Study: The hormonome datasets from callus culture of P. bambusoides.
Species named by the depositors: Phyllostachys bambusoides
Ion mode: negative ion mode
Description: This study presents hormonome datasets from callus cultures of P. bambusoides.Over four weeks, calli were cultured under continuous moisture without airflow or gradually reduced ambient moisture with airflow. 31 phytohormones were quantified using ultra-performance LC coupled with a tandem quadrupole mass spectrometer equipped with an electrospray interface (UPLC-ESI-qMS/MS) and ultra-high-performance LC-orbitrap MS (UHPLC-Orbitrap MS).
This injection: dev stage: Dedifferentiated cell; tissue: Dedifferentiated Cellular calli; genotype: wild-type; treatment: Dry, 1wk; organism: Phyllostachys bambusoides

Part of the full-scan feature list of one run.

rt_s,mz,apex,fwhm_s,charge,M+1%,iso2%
488,137.030,1.3e3,5,-,-,-
488,141.031,3.7e3,12,-,-,-
489,137.019,9.1e2,4,-,-,-
489,137.035,2.9e3,2,-,-,-
491,140.986,5.4e4,14,-,-,-
491,137.061,2.3e3,4,-,-,-
493,137.061,3.2e3,3,-,-,-
494,137.044,1.4e3,10,-,-,-
496,141.023,8.2e2,2,-,-,-
496,137.097,1.4e3,7,-,-,-
498,141.092,1.4e4,18,-,-,-
501,140.986,4.3e4,4,-,-,-
501,137.020,1.1e3,2,-,-,-
501,141.056,2.6e4,10,-,-,-
502,136.991,2.7e3,10,-,-,-
504,140.986,5.2e4,3,-,-,-
504,137.036,3.9e3,16,-,-,-
504,137.044,6.5e2,4,-,-,-
507,140.986,5.7e4,9,-,-,-
509,137.036,3.7e3,5,-,-,-
509,137.049,1.8e3,6,-,-,-
510,137.052,1.7e3,6,-,-,-
510,140.994,7.1e2,4,-,-,-
510,137.044,9.4e2,6,-,-,-
511,141.031,3.5e3,28,-,-,-
511,137.097,7.5e2,10,-,-,-
515,137.036,3.0e3,9,-,-,-
516,136.999,1.5e3,24,-,-,-
517,141.092,1.7e4,8,-,-,-
519,140.986,5.5e4,8,-,-,-
519,136.991,2.7e3,4,-,-,-
519,141.056,9.0e3,4,-,-,-
523,347.162,2.4e5,3,-,-,-
524,347.118,5.2e4,5,-,-,-
528,349.024,2.9e3,5,-,-,-
529,347.172,7.4e5,5,-,-,-
529,349.178,4.9e4,6,-,-,-
529,349.115,1.7e4,8,-,-,-
531,349.070,5.1e3,5,-,-,-
532,347.162,5.8e4,5,-,-,-
532,347.089,5.5e4,6,-,-,-
533,349.151,4.2e5,6,-,-,-
535,349.105,1.1e4,18,-,-,-
537,349.187,4.3e5,16,-,-,-
540,347.066,2.5e3,5,-,-,-
542,347.190,1.5e4,5,-,-,-
542,347.126,6.4e4,7,-,-,-
543,349.163,2.0e6,5,-,-,-
545,347.081,1.1e4,7,-,-,-
547,347.055,1.9e3,10,-,-,-
547,349.177,1.2e4,6,-,-,-
547,349.210,2.4e3,3,-,-,-
549,347.172,4.3e5,5,-,-,-
549,349.105,5.4e3,7,-,-,-
550,347.200,1.5e3,2,-,-,-
550,349.212,1.4e3,3,-,-,-
553,349.094,2.3e5,5,-,-,-
554,347.226,2.0e3,5,-,-,-
555,347.199,2.2e3,11,-,-,-
555,347.100,2.1e3,6,-,-,-
555,346.961,1.9e3,5,-,-,-
559,346.995,8.1e4,48,-,-,-
560,347.227,1.3e3,4,-,-,-
561,347.090,6.8e3,14,-,-,-
561,347.007,1.8e3,4,-,-,-
561,347.055,1.4e3,3,-,-,-
563,347.126,2.8e4,11,-,-,-
563,347.031,5.2e3,4,-,-,-
565,347.135,4.1e5,5,-,-,-
566,349.187,2.3e5,7,-,-,-
567,347.117,7.8e3,6,-,-,-
567,349.105,8.8e3,16,-,-,-
567,349.164,2.7e3,5,-,-,-
569,347.078,2.9e4,4,-,-,-
572,179.014,4.1e4,64,-,-,-
572,174.049,1.0e3,4,-,-,-
575,174.020,2.0e3,6,-,-,-
575,173.995,7.0e2,3,-,-,-
578,179.088,4.1e4,6,-,-,-
582,179.119,2.0e3,4,-,-,-
582,178.958,1.0e3,3,-,-,-
584,179.083,8.1e2,4,-,-,-
589,179.046,2.0e3,22,-,-,-
590,174.085,1.1e5,6,-,-,-
592,179.083,8.3e2,4,-,-,-
592,179.056,5.8e3,111,-,-,-
594,174.122,8.6e3,6,-,-,-
594,178.958,7.5e2,4,-,-,-
596,174.097,1.8e3,7,-,-,-
599,178.978,3.2e4,85,-,-,-
604,179.027,7.4e2,2,-,-,-
605,179.035,1.4e5,9,-,-,-
607,179.048,3.5e4,7,-,-,-
609,174.041,2.4e3,64,-,-,-
612,179.010,9.9e3,27,-,-,-
613,178.994,4.1e3,119,-,-,-
615,173.995,1.0e3,4,-,-,-
615,178.943,4.9e2,3,-,-,-
617,179.119,1.9e3,4,-,-,-
619,174.097,2.1e3,11,-,-,-
